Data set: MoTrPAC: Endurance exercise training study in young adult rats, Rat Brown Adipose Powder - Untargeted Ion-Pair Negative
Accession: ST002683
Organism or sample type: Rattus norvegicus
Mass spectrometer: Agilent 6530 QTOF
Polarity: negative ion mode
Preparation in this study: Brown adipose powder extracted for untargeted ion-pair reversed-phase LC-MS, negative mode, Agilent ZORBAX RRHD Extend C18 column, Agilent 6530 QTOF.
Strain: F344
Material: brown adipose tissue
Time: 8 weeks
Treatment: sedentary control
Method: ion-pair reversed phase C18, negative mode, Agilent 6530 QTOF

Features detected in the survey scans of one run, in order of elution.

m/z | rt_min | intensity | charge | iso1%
459.028 | 7.08 | 2.8e3 | - | -
61.989 | 7.10 | 8.7e3 | - | -
463.011 | 7.10 | 5.8e3 | - | -
356.994 | 7.10 | 5.2e3 | - | -
311.014 | 7.10 | 4.5e3 | - | -
348.985 | 7.10 | 3.4e3 | - | -
236.948 | 7.10 | 2.8e3 | - | -
520.992 | 7.10 | 2.7e3 | - | -
313.990 | 7.10 | 2.5e3 | - | -
408.981 | 7.10 | 2.4e3 | - | -
146.966 | 7.12 | 1.3e4 | - | -
299.006 | 7.12 | 1.2e4 | 1 | 18
381.008 | 7.12 | 1.1e4 | 1 | 19
234.976 | 7.12 | 1.0e4 | - | -
398.982 | 7.12 | 5.5e3 | - | -
276.941 | 7.12 | 5.0e3 | - | -
480.987 | 7.12 | 4.7e3 | - | -
305.022 | 7.12 | 4.3e3 | - | -
358.947 | 7.12 | 4.1e3 | - | -
438.993 | 7.12 | 3.6e3 | - | -
514.982 | 7.12 | 3.6e3 | - | -
282.958 | 7.12 | 3.5e3 | - | -
516.957 | 7.12 | 2.9e3 | - | -
580.986 | 7.12 | 2.8e3 | - | -
400.976 | 7.12 | 2.8e3 | - | -
456.992 | 7.12 | 2.6e3 | - | -
258.990 | 7.12 | 2.6e3 | - | -
176.988 | 7.12 | 2.6e3 | - | -
130.944 | 7.13 | 1.1e4 | - | -
340.998 | 7.13 | 6.7e3 | - | -
505.001 | 7.13 | 5.6e3 | 1 | 27
387.024 | 7.13 | 5.1e3 | - | -
346.296 | 7.13 | 3.7e3 | - | -
416.980 | 7.13 | 3.6e3 | - | -
392.963 | 7.13 | 3.5e3 | - | -
99.926 | 7.13 | 3.3e3 | - | -
143.991 | 7.13 | 3.3e3 | - | -
119.947 | 7.13 | 2.8e3 | - | -
587.002 | 7.13 | 2.4e3 | - | -
347.013 | 7.13 | 2.4e3 | - | -
223.019 | 7.13 | 2.3e3 | - | -
178.018 | 7.15 | 4.2e3 | - | -
243.027 | 7.15 | 3.3e3 | - | -
644.038 | 7.17 | 9.6e3 | - | -
720.054 | 7.17 | 8.7e3 | - | -
747.079 | 7.17 | 7.6e3 | - | -
782.060 | 7.17 | 7.6e3 | 1 | 38
1086.137 | 7.17 | 7.3e3 | 1 | 52
774.097 | 7.17 | 5.6e3 | 1 | 29
856.096 | 7.17 | 5.3e3 | - | -
1016.140 | 7.17 | 4.9e3 | - | -
906.135 | 7.17 | 4.1e3 | - | -
820.090 | 7.17 | 3.8e3 | - | -
328.936 | 7.17 | 3.4e3 | - | -
491.056 | 7.17 | 3.0e3 | - | -
1016.641 | 7.17 | 2.8e3 | - | -
892.120 | 7.18 | 1.4e4 | 1 | 38
60.319 | 7.20 | 2.8e3 | - | -
99.117 | 7.22 | 4.2e3 | - | -
408.012 | 7.22 | 4.1e3 | - | -
69.229 | 7.22 | 3.1e3 | - | -
60.266 | 7.22 | 2.8e3 | - | -
60.214 | 7.22 | 2.8e3 | - | -
60.372 | 7.22 | 2.6e3 | - | -
612.069 | 7.27 | 1.4e4 | 2 | 47
698.078 | 7.27 | 8.9e3 | 1 | 28
1012.631 | 7.27 | 8.4e3 | 2 | 86
576.031 | 7.27 | 8.2e3 | - | -
1015.640 | 7.27 | 7.8e3 | 2 | 61
638.025 | 7.27 | 6.1e3 | - | -
673.093 | 7.27 | 5.1e3 | 1 | 21
196.029 | 7.27 | 3.5e3 | - | -
401.045 | 7.27 | 3.3e3 | - | -
787.117 | 7.27 | 2.9e3 | 1 | 42
1023.624 | 7.27 | 2.7e3 | 2 | 65
836.120 | 7.27 | 2.6e3 | - | -
655.995 | 7.27 | 2.5e3 | - | -
951.607 | 7.27 | 2.5e3 | 2 | 70
644.039 | 7.28 | 1.2e4 | 1 | 23
720.052 | 7.28 | 1.0e4 | 1 | 29
782.060 | 7.28 | 7.1e3 | - | -
116.929 | 7.28 | 6.2e3 | - | -
856.098 | 7.28 | 5.5e3 | 1 | 22
236.971 | 7.28 | 3.7e3 | - | -
802.028 | 7.28 | 3.6e3 | - | -
954.616 | 7.28 | 3.4e3 | 2 | 92
418.969 | 7.28 | 3.3e3 | - | -
962.598 | 7.28 | 3.2e3 | - | -
620.054 | 7.28 | 2.8e3 | - | -
726.041 | 7.28 | 2.3e3 | - | -
603.049 | 7.32 | 6.9e3 | - | -
922.131 | 7.32 | 3.5e3 | 1 | 38
1007.135 | 7.33 | 9.3e3 | 1 | 34
832.057 | 7.33 | 2.8e3 | - | -
225.927 | 7.33 | 2.6e3 | - | -
645.096 | 7.36 | 1.1e4 | 1 | 19
385.039 | 7.36 | 5.1e3 | 1 | 22
383.984 | 7.36 | 2.9e3 | - | -
582.076 | 7.36 | 2.7e3 | - | -
494.058 | 7.36 | 2.3e3 | - | -
